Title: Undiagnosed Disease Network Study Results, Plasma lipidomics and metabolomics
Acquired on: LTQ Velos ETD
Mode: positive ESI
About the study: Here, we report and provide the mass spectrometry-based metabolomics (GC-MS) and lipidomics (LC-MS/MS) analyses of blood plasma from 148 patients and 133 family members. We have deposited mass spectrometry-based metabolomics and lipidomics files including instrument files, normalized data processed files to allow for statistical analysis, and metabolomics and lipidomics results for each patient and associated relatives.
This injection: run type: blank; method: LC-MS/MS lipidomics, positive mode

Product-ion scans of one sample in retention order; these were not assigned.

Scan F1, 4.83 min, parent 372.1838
121.1470 / 119
183.0297 / 123
186.1904 / 263
207.0361 / 181
249.2214 / 103
260.1218 / 159
312.1351 / 263
313.1092 / 96
314.1765 / 137
337.2963 / 240
344.9874 / 99
354.2316 / 625
355.1515 / 1000
356.2539 / 121

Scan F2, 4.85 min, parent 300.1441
106.1416 / 70
167.9699 / 115
208.2236 / 76
219.1719 / 114
223.1982 / 101
238.2325 / 107
239.9561 / 78
258.9685 / 509
264.2212 / 124
265.2776 / 61
282.2195 / 738
283.0970 / 1000
285.1076 / 75
291.1865 / 231

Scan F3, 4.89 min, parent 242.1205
81.0302 / 76
122.0924 / 192
124.0812 / 338
152.0416 / 123
154.2025 / 112
167.2063 / 124
180.2148 / 176
182.1051 / 783
196.1513 / 80
200.0667 / 549
201.0382 / 191
223.2109 / 437
224.1176 / 1000
225.1303 / 364

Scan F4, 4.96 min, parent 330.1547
124.1374 / 38
185.9985 / 200
187.0793 / 74
207.1476 / 1000
258.1402 / 43
268.2800 / 191
269.3270 / 209
271.2280 / 39
272.1746 / 107
295.1268 / 54
302.7657 / 61
311.2712 / 72
312.2669 / 101
313.2784 / 175

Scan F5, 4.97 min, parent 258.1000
158.0179 / 38
167.9960 / 134
175.0920 / 134
183.1243 / 91
198.2162 / 85
200.0252 / 56
205.2126 / 57
215.0249 / 39
216.1639 / 46
217.0475 / 91
228.2050 / 92
229.1369 / 127
240.2488 / 550
241.1088 / 1000

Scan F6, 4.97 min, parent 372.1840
115.0935 / 6
186.0582 / 23
330.8463 / 8
372.1831 / 1000

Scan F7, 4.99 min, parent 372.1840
123.0965 / 162
186.0559 / 194
187.0384 / 236
189.1107 / 171
223.0797 / 180
249.1781 / 222
259.1745 / 254
260.2103 / 315
312.0818 / 187
329.8256 / 333
354.3853 / 475
355.2171 / 1000
356.2704 / 259
356.9165 / 229

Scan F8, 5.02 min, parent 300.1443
106.1186 / 36
127.0849 / 48
133.9591 / 39
135.1684 / 81
224.9119 / 22
240.2516 / 104
249.2670 / 111
254.8853 / 51
258.8353 / 94
265.2048 / 50
273.7821 / 25
281.3301 / 186
283.1609 / 1000
284.1798 / 81

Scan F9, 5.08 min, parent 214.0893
95.1126 / 80
99.0181 / 39
107.0802 / 129
123.9847 / 59
136.9854 / 51
138.0252 / 302
152.0755 / 161
158.1097 / 215
168.0782 / 24
169.0248 / 108
172.0682 / 598
186.0281 / 153
196.1816 / 301
197.2425 / 1000

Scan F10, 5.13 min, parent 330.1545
123.0397 / 42
186.0492 / 272
207.0640 / 1000
258.2380 / 48
268.2854 / 433
269.2645 / 222
270.2234 / 79
271.0808 / 51
272.2502 / 125
295.2439 / 42
302.0407 / 45
311.3606 / 67
312.3256 / 192
313.1971 / 163

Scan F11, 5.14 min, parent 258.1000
106.1198 / 48
147.1795 / 44
153.1671 / 58
159.1575 / 49
160.0693 / 62
174.0754 / 112
182.1159 / 51
198.0653 / 287
198.8014 / 75
213.1891 / 71
222.9566 / 110
230.1496 / 50
240.1180 / 547
241.2073 / 1000

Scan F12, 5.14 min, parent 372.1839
115.0938 / 6
186.0582 / 24
304.0411 / 5
329.8393 / 6
330.8475 / 6
372.1831 / 1000

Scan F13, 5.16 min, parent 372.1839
186.0125 / 339
249.2161 / 351
259.2480 / 241
260.3130 / 334
269.3383 / 323
287.0359 / 259
304.3799 / 169
309.3295 / 203
312.2119 / 491
313.2857 / 220
330.0237 / 309
338.2148 / 250
354.3347 / 891
355.2308 / 1000

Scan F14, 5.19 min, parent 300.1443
111.0558 / 121
124.9346 / 123
166.9818 / 233
170.1541 / 247
191.1129 / 124
194.1342 / 118
197.1635 / 319
199.0260 / 260
225.1173 / 108
240.1183 / 330
241.0018 / 161
242.0852 / 126
283.3157 / 1000
284.1338 / 348

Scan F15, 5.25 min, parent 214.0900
107.9409 / 37
108.8954 / 390
123.0142 / 481
135.9574 / 149
139.0101 / 179
153.1696 / 77
154.1945 / 183
158.0037 / 238
161.0457 / 46
169.1404 / 110
170.2190 / 110
179.0737 / 216
196.1198 / 991
197.1500 / 1000

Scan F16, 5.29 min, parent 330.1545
145.0067 / 85
186.0642 / 325
187.2154 / 50
207.1181 / 1000
213.1771 / 47
253.2030 / 65
268.2630 / 479
269.2314 / 214
272.2252 / 189
284.2933 / 45
288.3058 / 55
303.0681 / 59
312.2227 / 136
313.1086 / 318

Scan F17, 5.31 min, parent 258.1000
79.9950 / 115
128.0105 / 116
163.0056 / 109
184.1197 / 87
186.0240 / 83
198.0611 / 179
201.1443 / 98
216.1087 / 91
217.0064 / 194
230.1095 / 69
231.1253 / 99
240.1733 / 788
241.0669 / 1000
241.7845 / 112

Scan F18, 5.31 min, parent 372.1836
186.0582 / 20
304.0421 / 5
372.1831 / 1000

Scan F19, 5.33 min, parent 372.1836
148.1327 / 176
178.1586 / 124
186.1598 / 193
259.2193 / 125
260.3213 / 284
269.2701 / 115
287.8697 / 106
313.0604 / 118
314.1133 / 214
337.3491 / 312
353.2766 / 244
354.3270 / 678
355.2758 / 1000
356.1760 / 162

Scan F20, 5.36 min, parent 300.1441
149.1809 / 48
168.0484 / 232
170.1737 / 65
195.2502 / 73
199.9534 / 135
214.2100 / 57
240.1567 / 71
247.2541 / 52
258.2674 / 36
259.3271 / 43
264.1074 / 121
265.2559 / 404
282.2513 / 648
283.3494 / 1000

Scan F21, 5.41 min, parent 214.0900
69.0472 / 654
100.0726 / 376
102.9253 / 226
137.1021 / 1000
139.1831 / 352
142.0223 / 564
152.0509 / 324
154.1381 / 223
155.1567 / 406
158.1236 / 662
170.0930 / 246
172.0646 / 925
197.1930 / 930
198.0705 / 416

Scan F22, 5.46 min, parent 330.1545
145.1234 / 37
165.1002 / 43
169.0275 / 41
186.0219 / 246
207.0958 / 1000
268.3043 / 426
269.3193 / 124
270.2749 / 62
271.2076 / 53
272.1805 / 135
289.0933 / 47
295.1001 / 70
312.2019 / 145
313.1302 / 203

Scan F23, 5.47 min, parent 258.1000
95.9242 / 87
114.0074 / 69
162.9572 / 178
163.9988 / 159
165.1063 / 72
181.8459 / 88
184.0607 / 189
190.1519 / 89
198.1042 / 161
198.9364 / 78
202.1013 / 86
213.0343 / 74
240.1443 / 856
241.1558 / 1000

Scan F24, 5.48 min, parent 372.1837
115.0938 / 6
186.0583 / 19
372.1832 / 1000

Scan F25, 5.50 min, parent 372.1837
163.0177 / 78
186.1206 / 179
187.1540 / 168
242.2694 / 65
249.2243 / 130
260.2834 / 109
266.1050 / 70
281.1801 / 71
300.2037 / 110
330.0297 / 146
337.0020 / 93
354.3010 / 304
355.2832 / 597
372.1891 / 1000

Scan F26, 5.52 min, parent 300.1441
90.1004 / 201
168.0038 / 172
205.1922 / 91
215.9858 / 84
237.1528 / 88
237.8093 / 90
241.2589 / 160
242.0806 / 133
255.3102 / 115
265.2413 / 87
272.1980 / 144
281.1525 / 91
282.0760 / 727
283.1367 / 1000

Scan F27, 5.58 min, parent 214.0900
88.1040 / 30
141.9052 / 253
154.0533 / 373
156.1243 / 53
158.0325 / 233
167.9493 / 199
171.0248 / 158
171.9760 / 186
177.8110 / 35
179.1165 / 254
182.9768 / 105
186.1012 / 365
196.1787 / 679
197.1116 / 1000

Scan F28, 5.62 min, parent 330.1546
145.0635 / 37
164.9639 / 40
175.1544 / 49
185.9419 / 314
206.9979 / 1000
253.0639 / 34
254.0171 / 39
268.2618 / 505
269.1628 / 277
271.0549 / 47
272.0262 / 142
288.9494 / 113
312.2082 / 101
313.1925 / 208

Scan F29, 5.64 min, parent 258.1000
122.0562 / 104
162.0816 / 71
176.1244 / 79
184.0009 / 98
185.9938 / 125
187.0848 / 179
198.2372 / 633
211.2527 / 140
212.1449 / 171
213.1769 / 148
222.1889 / 88
230.1113 / 78
240.1076 / 466
241.0937 / 1000

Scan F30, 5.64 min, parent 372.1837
115.0937 / 5
186.0582 / 15
372.1830 / 1000

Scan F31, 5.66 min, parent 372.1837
182.1616 / 158
198.2462 / 145
258.9127 / 206
268.0086 / 318
283.2785 / 201
313.0903 / 267
314.2133 / 255
326.2541 / 274
330.0036 / 178
337.1249 / 374
343.9925 / 206
354.3129 / 653
355.2039 / 1000
356.1663 / 145

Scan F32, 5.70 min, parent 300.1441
93.0806 / 42
97.0677 / 57
121.0194 / 48
121.9153 / 45
152.0691 / 58
176.1101 / 42
207.0847 / 47
208.0772 / 50
222.9152 / 113
244.0789 / 84
265.0699 / 129
272.1680 / 61
282.1532 / 451
283.0992 / 1000

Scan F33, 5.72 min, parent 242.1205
100.0635 / 126
140.0826 / 93
172.1406 / 138
182.0045 / 511
183.0956 / 166
185.0845 / 92
196.0275 / 137
199.2181 / 77
200.0800 / 148
200.8463 / 237
212.2146 / 114
214.2484 / 114
224.1963 / 1000
225.1735 / 660

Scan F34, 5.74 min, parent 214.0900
99.0225 / 49
109.0675 / 64
110.1009 / 94
136.9782 / 147
138.0995 / 74
153.9584 / 105
155.0635 / 118
156.1109 / 54
157.9815 / 112
167.9888 / 148
172.2187 / 165
182.0663 / 137
196.2471 / 1000
197.1243 / 923

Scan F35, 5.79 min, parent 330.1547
145.0865 / 67
186.0387 / 323
195.1351 / 45
197.0690 / 29
207.0788 / 1000
245.0505 / 47
252.9505 / 37
255.1693 / 37
258.2437 / 32
268.2471 / 532
270.2610 / 35
272.2802 / 65
312.1329 / 133
313.0845 / 212

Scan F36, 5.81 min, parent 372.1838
128.9779 / 138
169.1663 / 203
186.0906 / 214
260.2025 / 123
287.0155 / 205
312.3324 / 164
313.1210 / 168
314.3273 / 215
315.2456 / 125
326.3595 / 118
354.3194 / 570
355.2422 / 1000
356.1812 / 235
363.3884 / 114

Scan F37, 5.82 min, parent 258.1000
147.0229 / 71
154.0420 / 119
168.0094 / 101
171.1032 / 100
186.1533 / 192
190.0668 / 103
199.0328 / 131
216.2350 / 80
216.8441 / 76
223.0311 / 95
226.2378 / 129
230.2050 / 75
240.1461 / 830
241.1433 / 1000

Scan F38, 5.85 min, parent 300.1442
98.0799 / 62
114.0176 / 77
131.8602 / 56
147.0336 / 78
193.8040 / 105
195.1686 / 70
214.8929 / 112
241.2158 / 70
242.8341 / 340
252.2910 / 215
254.2102 / 177
265.1007 / 106
282.2527 / 1000
283.1582 / 491

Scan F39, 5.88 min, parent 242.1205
127.1636 / 155
156.1414 / 166
169.0476 / 127
170.0692 / 177
181.1000 / 114
182.0845 / 780
198.2401 / 105
199.0755 / 410
200.0727 / 211
200.9551 / 191
205.0847 / 100
214.0104 / 108
224.0991 / 1000
225.0976 / 515

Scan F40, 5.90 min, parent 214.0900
111.9970 / 65
131.0782 / 32
139.9917 / 44
142.1403 / 27
154.1934 / 115
158.0599 / 416
173.2136 / 71
179.1670 / 34
180.9838 / 53
185.9503 / 43
190.9217 / 78
196.0148 / 684
197.0996 / 1000
198.2066 / 28

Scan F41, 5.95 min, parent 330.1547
145.1632 / 64
186.0189 / 232
187.0978 / 62
196.1822 / 32
206.1518 / 52
207.1013 / 1000
254.2158 / 49
256.2461 / 38
258.2313 / 52
268.2698 / 467
269.3375 / 150
270.2365 / 61
298.0132 / 55
313.3043 / 135

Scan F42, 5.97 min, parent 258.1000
94.9214 / 126
98.9437 / 90
135.1519 / 91
167.1928 / 249
180.1912 / 181
186.1015 / 114
190.2064 / 80
200.9010 / 155
215.2422 / 88
220.1933 / 80
222.2385 / 110
239.2055 / 126
240.1914 / 894
241.1600 / 1000

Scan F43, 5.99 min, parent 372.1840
185.9474 / 217
259.0726 / 298
260.2854 / 164
283.3113 / 260
310.0681 / 233
313.2534 / 160
314.2198 / 182
329.9892 / 166
336.0945 / 173
337.2448 / 183
354.2072 / 465
355.2021 / 1000
356.0937 / 275
356.8889 / 190

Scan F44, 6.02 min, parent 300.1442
103.0051 / 107
152.0105 / 108
168.0682 / 138
172.0828 / 112
211.9711 / 132
214.7778 / 243
241.1711 / 127
258.1087 / 94
264.1628 / 108
264.9709 / 90
271.1078 / 92
272.2614 / 89
282.3432 / 553
283.3443 / 1000

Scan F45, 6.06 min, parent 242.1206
85.1146 / 45
99.0272 / 79
136.9608 / 62
164.0988 / 95
168.0835 / 81
170.9642 / 48
182.1194 / 230
183.1096 / 71
198.7658 / 102
200.1436 / 135
200.9136 / 60
206.2144 / 59
224.2612 / 1000
225.2646 / 252

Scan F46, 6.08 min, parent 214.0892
99.0389 / 223
108.0956 / 135
112.1137 / 179
126.0815 / 296
138.1822 / 89
141.1625 / 187
144.0304 / 391
153.9166 / 470
156.0917 / 132
157.8716 / 600
170.1265 / 405
187.1719 / 102
196.2336 / 947
197.2500 / 1000

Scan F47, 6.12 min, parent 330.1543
97.0301 / 53
145.1075 / 85
186.0561 / 254
197.0916 / 49
207.0238 / 1000
244.9476 / 46
252.9967 / 55
256.2338 / 56
258.0756 / 99
268.2405 / 827
272.1859 / 58
295.2124 / 40
312.2585 / 118
313.1690 / 178

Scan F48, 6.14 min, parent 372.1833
186.1579 / 144
210.2037 / 106
249.2611 / 137
260.1091 / 168
268.3228 / 159
269.3274 / 346
309.0964 / 116
313.2438 / 134
314.1787 / 129
337.1123 / 256
354.1358 / 509
355.2256 / 1000
356.0923 / 736
356.8685 / 126

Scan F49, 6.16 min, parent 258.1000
107.0579 / 51
123.1533 / 64
147.1015 / 63
153.1325 / 65
164.2091 / 54
168.9511 / 145
185.8932 / 64
212.1059 / 61
226.1112 / 55
230.0874 / 146
239.2936 / 49
240.2487 / 647
241.1030 / 1000
241.7411 / 174

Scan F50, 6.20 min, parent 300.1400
97.1137 / 65
114.0952 / 73
122.9394 / 80
136.9048 / 151
191.2039 / 67
204.0224 / 124
212.0151 / 92
240.1237 / 240
254.2166 / 281
257.1633 / 93
273.1456 / 159
282.2253 / 593
283.1273 / 1000
292.1576 / 182

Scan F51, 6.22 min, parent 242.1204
123.1044 / 105
127.1173 / 71
149.0251 / 198
154.0923 / 126
165.0189 / 121
169.1146 / 176
169.9349 / 74
175.0398 / 77
182.1233 / 619
183.0320 / 485
200.1491 / 294
214.0110 / 64
224.1979 / 884
225.1770 / 1000

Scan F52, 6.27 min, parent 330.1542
186.0024 / 324
207.1395 / 1000
237.8533 / 54
245.0822 / 62
252.2053 / 54
254.2089 / 65
267.1185 / 52
268.3263 / 846
271.1540 / 62
272.2275 / 169
295.2910 / 90
311.1083 / 105
312.2419 / 230
313.2213 / 361

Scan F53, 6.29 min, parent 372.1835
146.8886 / 36
186.0753 / 33
260.1467 / 55
269.3047 / 56
286.0228 / 43
295.1792 / 44
313.1404 / 44
314.1728 / 43
337.0302 / 50
344.1403 / 53
353.3245 / 61
354.2148 / 119
355.1714 / 369
355.9959 / 1000

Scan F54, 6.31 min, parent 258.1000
131.0030 / 84
131.9597 / 104
181.1064 / 113
197.1339 / 85
197.9623 / 331
198.9537 / 104
200.2560 / 153
201.0823 / 123
212.1695 / 73
215.1201 / 356
216.1932 / 219
223.2037 / 105
230.1480 / 176
241.0497 / 1000

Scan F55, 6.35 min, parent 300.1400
124.8553 / 89
138.0979 / 48
168.0773 / 49
170.0982 / 135
199.2207 / 63
205.2083 / 100
219.1818 / 77
240.2670 / 148
241.0960 / 62
253.8001 / 27
258.1255 / 57
259.2364 / 29
282.2124 / 329
283.2953 / 1000

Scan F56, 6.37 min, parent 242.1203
99.0861 / 85
104.8730 / 61
109.1275 / 55
139.0799 / 83
143.0663 / 73
159.1248 / 65
182.1305 / 479
183.0613 / 158
197.2249 / 68
199.1398 / 113
200.1468 / 197
201.1113 / 77
224.1026 / 1000
225.1223 / 292

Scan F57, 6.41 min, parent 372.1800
186.1562 / 39
309.0052 / 26
312.1557 / 40
355.2513 / 141
356.0834 / 1000

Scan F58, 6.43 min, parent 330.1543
145.0967 / 91
165.1952 / 70
186.1245 / 302
207.1028 / 1000
254.0713 / 66
256.2019 / 71
258.0777 / 69
268.2487 / 813
269.3137 / 196
270.3116 / 64
272.2535 / 76
311.3670 / 104
312.1917 / 85
313.2104 / 309

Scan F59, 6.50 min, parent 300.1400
88.0726 / 81
99.0420 / 453
134.8383 / 197
168.0780 / 162
215.0073 / 105
228.2672 / 130
240.2781 / 73
241.1558 / 93
244.8588 / 233
254.1061 / 461
265.0626 / 611
282.2269 / 1000
283.1818 / 754
284.1961 / 268

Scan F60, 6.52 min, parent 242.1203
127.0072 / 115
137.0700 / 104
164.1204 / 180
180.9247 / 126
182.0542 / 777
182.9320 / 147
185.0343 / 88
186.0939 / 113
197.1225 / 146
199.9898 / 114
200.9718 / 154
223.1775 / 283
224.0806 / 1000
225.0737 / 752
